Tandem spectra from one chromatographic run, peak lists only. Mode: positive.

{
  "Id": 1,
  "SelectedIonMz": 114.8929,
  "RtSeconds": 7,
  "peak_list": [[56.954, 30.0], [62.903, 26.4], [72.081, 100.0], [74.096, 50.5], [79.054, 92.6], [96.081, 59.9], [101.103, 29.8], [113.035, 26.8]]
}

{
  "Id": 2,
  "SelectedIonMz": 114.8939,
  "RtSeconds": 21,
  "peak_list": [[69.070, 64.0], [72.081, 100.0], [74.096, 49.7], [79.054, 88.7], [96.081, 71.5], [110.843, 30.0]]
}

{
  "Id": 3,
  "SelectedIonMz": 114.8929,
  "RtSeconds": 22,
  "peak_list": [[58.090, 26.3], [69.070, 49.3], [72.081, 100.0], [74.096, 67.6], [79.054, 88.2], [96.081, 55.2], [97.084, 32.4]]
}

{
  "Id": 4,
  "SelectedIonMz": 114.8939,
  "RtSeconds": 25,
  "peak_list": [[69.070, 36.4], [72.081, 77.0], [74.096, 70.9], [79.054, 100.0], [91.961, 25.0], [96.081, 93.8], [97.065, 31.5]]
}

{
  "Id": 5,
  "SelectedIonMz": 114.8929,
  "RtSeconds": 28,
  "peak_list": [[69.070, 36.2], [72.081, 100.0], [74.096, 52.4], [79.054, 78.1], [96.081, 64.2]]
}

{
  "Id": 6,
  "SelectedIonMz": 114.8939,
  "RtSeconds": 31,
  "peak_list": [[56.047, 27.3], [69.070, 77.6], [72.081, 100.0], [74.096, 62.2], [79.054, 89.9], [96.081, 81.3], [97.065, 50.0]]
}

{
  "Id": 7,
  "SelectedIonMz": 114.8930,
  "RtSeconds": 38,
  "peak_list": [[69.070, 61.2], [72.081, 57.6], [79.054, 100.0], [91.044, 27.6], [96.081, 46.4], [102.870, 31.8], [103.073, 34.3]]
}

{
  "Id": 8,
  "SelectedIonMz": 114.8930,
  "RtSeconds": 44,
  "peak_list": [[50.907, 26.0], [69.070, 46.0], [72.081, 100.0], [74.060, 29.1], [79.054, 69.8], [96.081, 55.4], [98.858, 29.2]]
}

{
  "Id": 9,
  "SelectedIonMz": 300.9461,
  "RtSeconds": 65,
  "peak_list": [[66.052, 5.3], [112.895, 5.9], [113.887, 5.6], [115.876, 5.4], [128.998, 4.3], [129.043, 4.9], [136.940, 100.0], [138.137, 5.2], [142.001, 4.9], [144.927, 7.1], [160.901, 10.2], [164.130, 5.2], [230.854, 4.6], [261.806, 5.4], [274.996, 5.0]]
}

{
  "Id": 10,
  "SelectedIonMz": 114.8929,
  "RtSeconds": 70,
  "peak_list": [[72.081, 100.0], [74.096, 21.8], [79.054, 68.9], [96.081, 53.1]]
}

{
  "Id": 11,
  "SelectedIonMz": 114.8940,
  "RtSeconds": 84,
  "peak_list": [[69.070, 32.7], [72.081, 100.0], [79.054, 68.9], [96.081, 31.0]]
}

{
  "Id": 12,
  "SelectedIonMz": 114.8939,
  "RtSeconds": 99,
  "peak_list": [[72.081, 92.7], [74.096, 49.1], [79.054, 100.0], [96.080, 91.7], [111.876, 32.7]]
}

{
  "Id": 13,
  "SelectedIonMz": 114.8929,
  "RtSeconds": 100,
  "peak_list": [[72.038, 34.3], [72.081, 98.7], [74.096, 91.0], [79.054, 100.0], [96.081, 98.0]]
}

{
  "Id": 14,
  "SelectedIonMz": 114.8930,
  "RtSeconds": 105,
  "peak_list": [[52.966, 30.0], [69.070, 38.6], [72.081, 73.1], [74.096, 54.9], [77.022, 39.2], [79.054, 100.0], [96.081, 98.9]]
}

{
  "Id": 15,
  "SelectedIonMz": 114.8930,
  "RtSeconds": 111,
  "peak_list": [[64.067, 25.7], [65.956, 36.6], [69.070, 52.6], [72.081, 85.0], [74.096, 36.4], [79.054, 85.9], [86.951, 28.3], [89.011, 32.4], [96.081, 100.0]]
}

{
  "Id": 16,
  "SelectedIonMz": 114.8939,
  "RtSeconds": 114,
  "peak_list": [[71.086, 33.9], [72.081, 89.5], [74.060, 44.8], [74.947, 34.7], [79.054, 100.0], [96.032, 36.4], [96.081, 89.5], [114.893, 41.5]]
}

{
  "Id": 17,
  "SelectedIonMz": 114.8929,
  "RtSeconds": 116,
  "peak_list": [[58.088, 31.6], [69.070, 42.3], [72.081, 76.3], [74.096, 44.6], [75.085, 39.6], [79.054, 100.0], [80.107, 48.2], [96.081, 77.6]]
}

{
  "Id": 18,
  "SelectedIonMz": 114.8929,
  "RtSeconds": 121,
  "peak_list": [[50.035, 30.4], [69.070, 36.7], [72.081, 89.0], [79.054, 100.0], [87.971, 42.9], [96.081, 92.0], [97.065, 47.3]]
}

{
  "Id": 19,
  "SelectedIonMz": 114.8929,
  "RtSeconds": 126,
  "peak_list": [[70.905, 32.2], [72.080, 73.2], [74.096, 50.8], [79.054, 100.0], [80.057, 33.5], [96.081, 72.1]]
}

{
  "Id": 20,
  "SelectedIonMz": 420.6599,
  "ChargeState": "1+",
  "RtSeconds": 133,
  "peak_list": [[62.891, 6.6], [112.896, 100.0], [114.893, 26.9], [363.088, 9.3], [363.365, 5.7]]
}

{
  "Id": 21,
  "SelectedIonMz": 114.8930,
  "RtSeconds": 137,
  "peak_list": [[68.879, 31.8], [69.070, 57.1], [72.081, 100.0], [74.096, 51.4], [79.054, 95.5], [96.081, 69.1]]
}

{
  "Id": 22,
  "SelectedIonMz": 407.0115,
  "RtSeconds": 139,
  "peak_list": [[54.043, 6.2], [96.922, 100.0], [112.896, 47.4], [114.893, 31.8], [116.890, 6.5], [123.951, 5.9], [136.090, 5.7], [147.922, 6.2], [148.808, 11.4], [148.815, 12.7], [148.822, 10.3], [148.830, 6.1], [160.991, 6.3], [303.009, 7.2]]
}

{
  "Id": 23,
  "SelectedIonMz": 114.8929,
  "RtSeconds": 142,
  "peak_list": [[69.070, 37.8], [72.081, 89.5], [76.093, 26.5], [79.054, 100.0], [95.049, 31.5], [96.081, 74.1], [98.053, 32.6], [107.023, 32.0], [110.069, 35.7]]
}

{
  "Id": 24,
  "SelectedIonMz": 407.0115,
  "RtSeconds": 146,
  "peak_list": [[77.071, 4.1], [96.922, 100.0], [112.896, 22.3], [114.893, 17.3], [249.119, 3.8], [306.111, 4.4], [332.160, 4.0], [338.015, 3.8], [346.234, 4.3], [348.793, 3.8]]
}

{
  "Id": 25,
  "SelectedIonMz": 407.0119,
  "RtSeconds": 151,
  "peak_list": [[51.952, 3.0], [55.978, 3.6], [96.922, 100.0], [111.132, 3.7], [112.896, 20.9], [114.893, 11.8], [160.902, 3.3], [161.078, 4.0], [187.144, 3.5]]
}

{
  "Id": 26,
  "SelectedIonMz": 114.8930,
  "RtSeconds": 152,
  "peak_list": [[72.081, 79.1], [74.060, 29.9], [79.054, 100.0], [93.066, 27.0], [96.081, 48.5]]
}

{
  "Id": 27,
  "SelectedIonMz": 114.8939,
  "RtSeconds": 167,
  "peak_list": [[69.070, 34.7], [72.081, 100.0], [79.054, 88.0], [96.080, 86.7], [98.946, 37.8], [108.086, 34.7]]
}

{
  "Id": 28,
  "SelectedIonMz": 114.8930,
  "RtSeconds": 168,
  "peak_list": [[69.070, 36.7], [72.081, 71.0], [74.096, 43.4], [78.044, 29.7], [78.058, 30.7], [79.054, 100.0], [91.057, 28.6], [96.081, 57.4]]
}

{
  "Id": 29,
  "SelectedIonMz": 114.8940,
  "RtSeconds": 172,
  "peak_list": [[66.943, 27.2], [69.070, 38.1], [70.926, 26.4], [72.081, 70.5], [74.096, 47.6], [79.054, 100.0], [86.096, 31.6], [96.081, 81.8], [114.893, 36.5]]
}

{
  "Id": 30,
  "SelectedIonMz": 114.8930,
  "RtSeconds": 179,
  "peak_list": [[68.970, 28.3], [69.070, 50.1], [72.081, 93.4], [79.054, 100.0], [96.081, 81.3], [114.892, 31.7]]
}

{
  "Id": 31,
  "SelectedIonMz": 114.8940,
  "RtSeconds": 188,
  "peak_list": [[69.070, 42.5], [72.081, 75.8], [79.054, 100.0], [80.058, 40.8], [96.081, 88.8]]
}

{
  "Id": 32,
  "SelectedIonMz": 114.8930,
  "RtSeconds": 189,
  "peak_list": [[67.054, 31.0], [69.070, 48.0], [70.065, 36.9], [72.081, 42.6], [79.054, 100.0], [96.081, 90.5], [97.065, 32.5]]
}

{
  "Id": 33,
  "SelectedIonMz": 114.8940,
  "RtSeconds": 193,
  "peak_list": [[53.043, 29.2], [66.981, 38.8], [69.070, 66.2], [72.081, 66.4], [74.096, 46.9], [79.054, 100.0], [83.965, 34.0], [96.081, 86.2]]
}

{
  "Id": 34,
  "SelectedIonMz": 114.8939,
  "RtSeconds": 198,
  "peak_list": [[57.994, 32.5], [69.070, 50.8], [72.081, 66.0], [74.060, 25.9], [74.096, 44.4], [79.054, 100.0], [93.130, 29.5], [96.080, 66.2], [97.065, 27.5]]
}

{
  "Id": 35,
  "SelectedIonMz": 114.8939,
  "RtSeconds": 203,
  "peak_list": [[65.992, 39.5], [66.069, 34.8], [69.070, 65.1], [72.081, 91.8], [79.054, 100.0], [96.081, 69.5]]
}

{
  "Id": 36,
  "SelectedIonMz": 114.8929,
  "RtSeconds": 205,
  "peak_list": [[69.070, 43.7], [72.081, 63.4], [74.096, 30.8], [77.992, 27.0], [79.054, 100.0], [92.055, 28.9], [96.080, 56.8], [96.884, 25.8]]
}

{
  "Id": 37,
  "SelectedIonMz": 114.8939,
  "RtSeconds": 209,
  "peak_list": [[53.034, 30.4], [69.070, 51.0], [72.081, 92.3], [74.096, 95.1], [79.054, 100.0], [96.081, 82.9], [102.957, 41.4]]
}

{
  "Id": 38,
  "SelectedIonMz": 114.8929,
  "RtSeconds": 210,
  "peak_list": [[53.053, 27.5], [72.081, 100.0], [79.054, 84.6], [91.057, 35.5], [96.081, 66.6]]
}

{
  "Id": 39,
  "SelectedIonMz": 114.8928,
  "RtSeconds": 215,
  "peak_list": [[50.923, 27.3], [69.070, 37.3], [70.065, 26.7], [72.081, 55.1], [74.096, 35.5], [79.054, 100.0], [83.058, 29.1], [96.081, 58.4], [97.084, 32.1]]
}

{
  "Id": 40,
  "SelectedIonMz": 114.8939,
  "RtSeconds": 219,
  "peak_list": [[59.904, 29.7], [65.028, 26.6], [66.054, 27.2], [69.070, 35.5], [72.081, 83.5], [79.054, 100.0], [96.081, 53.1], [114.893, 27.3]]
}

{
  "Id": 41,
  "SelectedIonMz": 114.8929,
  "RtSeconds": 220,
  "peak_list": [[63.967, 30.0], [69.070, 53.6], [72.081, 73.2], [78.093, 28.3], [79.054, 100.0], [96.081, 58.2]]
}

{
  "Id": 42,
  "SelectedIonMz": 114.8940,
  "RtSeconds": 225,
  "peak_list": [[69.070, 67.5], [72.081, 72.6], [79.054, 100.0], [96.081, 87.6], [101.090, 30.5]]
}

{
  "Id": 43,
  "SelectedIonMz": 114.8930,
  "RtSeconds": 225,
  "peak_list": [[69.070, 44.6], [72.081, 100.0], [74.096, 48.0], [79.054, 85.3], [91.057, 42.8], [96.081, 71.9], [104.936, 36.4]]
}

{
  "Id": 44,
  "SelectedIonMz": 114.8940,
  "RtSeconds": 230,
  "peak_list": [[69.070, 45.7], [72.081, 100.0], [74.060, 48.6], [74.106, 29.5], [79.054, 64.2], [96.081, 73.8], [114.893, 32.9]]
}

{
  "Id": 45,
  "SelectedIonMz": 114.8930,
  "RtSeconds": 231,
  "peak_list": [[69.070, 47.4], [72.081, 100.0], [74.060, 30.4], [74.096, 34.7], [79.054, 81.4], [84.011, 30.1], [96.081, 88.2]]
}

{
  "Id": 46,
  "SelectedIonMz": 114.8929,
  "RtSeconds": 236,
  "peak_list": [[69.070, 29.4], [72.081, 100.0], [79.054, 80.8], [96.081, 72.0], [112.987, 30.2]]
}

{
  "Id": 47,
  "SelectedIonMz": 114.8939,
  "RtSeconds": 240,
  "peak_list": [[72.081, 72.3], [79.054, 67.6], [96.081, 100.0]]
}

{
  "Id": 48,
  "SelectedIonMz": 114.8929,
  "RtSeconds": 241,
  "peak_list": [[63.089, 32.0], [69.070, 57.0], [72.081, 77.2], [79.054, 100.0], [96.081, 70.2]]
}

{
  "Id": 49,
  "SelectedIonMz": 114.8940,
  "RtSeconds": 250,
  "peak_list": [[61.072, 25.2], [69.070, 59.4], [70.889, 28.9], [72.081, 92.0], [74.060, 25.2], [76.958, 25.4], [79.054, 100.0], [96.081, 63.4]]
}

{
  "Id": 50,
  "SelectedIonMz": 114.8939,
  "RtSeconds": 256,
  "peak_list": [[69.070, 73.8], [72.081, 88.9], [79.054, 100.0], [96.081, 68.5], [101.879, 33.9]]
}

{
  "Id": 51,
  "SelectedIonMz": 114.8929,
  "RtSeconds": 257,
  "peak_list": [[69.070, 68.6], [72.081, 98.7], [79.054, 100.0], [96.081, 95.4], [102.918, 39.3]]
}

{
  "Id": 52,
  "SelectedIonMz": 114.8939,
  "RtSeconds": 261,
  "peak_list": [[69.070, 36.6], [72.081, 72.7], [74.096, 44.9], [79.054, 100.0]]
}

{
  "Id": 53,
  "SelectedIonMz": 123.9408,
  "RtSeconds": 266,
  "peak_list": [[57.904, 41.1], [63.036, 46.1], [82.053, 57.0], [83.060, 100.0], [107.060, 58.5]]
}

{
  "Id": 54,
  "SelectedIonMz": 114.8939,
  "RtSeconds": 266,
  "peak_list": [[58.054, 28.8], [61.046, 31.6], [69.070, 81.7], [72.081, 54.4], [74.096, 41.4], [79.054, 100.0], [96.081, 58.6]]
}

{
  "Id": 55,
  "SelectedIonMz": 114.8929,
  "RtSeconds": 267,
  "peak_list": [[69.070, 44.4], [72.081, 70.2], [74.096, 28.5], [79.054, 100.0], [96.080, 74.7], [98.865, 34.2], [109.842, 32.4]]
}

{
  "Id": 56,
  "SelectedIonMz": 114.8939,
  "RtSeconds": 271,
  "peak_list": [[66.038, 32.7], [69.070, 38.8], [72.081, 100.0], [79.054, 77.9], [96.081, 59.7], [108.867, 35.4]]
}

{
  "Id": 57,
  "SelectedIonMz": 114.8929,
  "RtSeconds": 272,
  "peak_list": [[56.052, 30.6], [72.081, 69.3], [79.054, 100.0], [96.081, 50.2], [97.065, 47.2]]
}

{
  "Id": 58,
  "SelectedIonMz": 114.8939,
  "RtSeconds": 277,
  "peak_list": [[69.070, 64.4], [72.081, 85.8], [79.054, 100.0], [96.081, 74.1], [98.097, 28.1]]
}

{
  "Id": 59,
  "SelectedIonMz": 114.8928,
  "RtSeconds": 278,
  "peak_list": [[69.070, 62.5], [72.081, 79.1], [79.054, 100.0], [96.081, 53.6]]
}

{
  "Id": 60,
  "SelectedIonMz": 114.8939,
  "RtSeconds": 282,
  "peak_list": [[69.070, 40.7], [72.081, 65.1], [74.096, 51.4], [74.877, 35.5], [79.054, 100.0], [95.049, 31.5], [96.081, 65.9], [97.064, 34.7], [98.858, 28.8]]
}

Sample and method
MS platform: Thermo Fusion
This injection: method: positive ion mode; material: metabolite standards; run type: standard
Dataset: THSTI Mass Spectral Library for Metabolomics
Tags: metabolomics, standards
Accession: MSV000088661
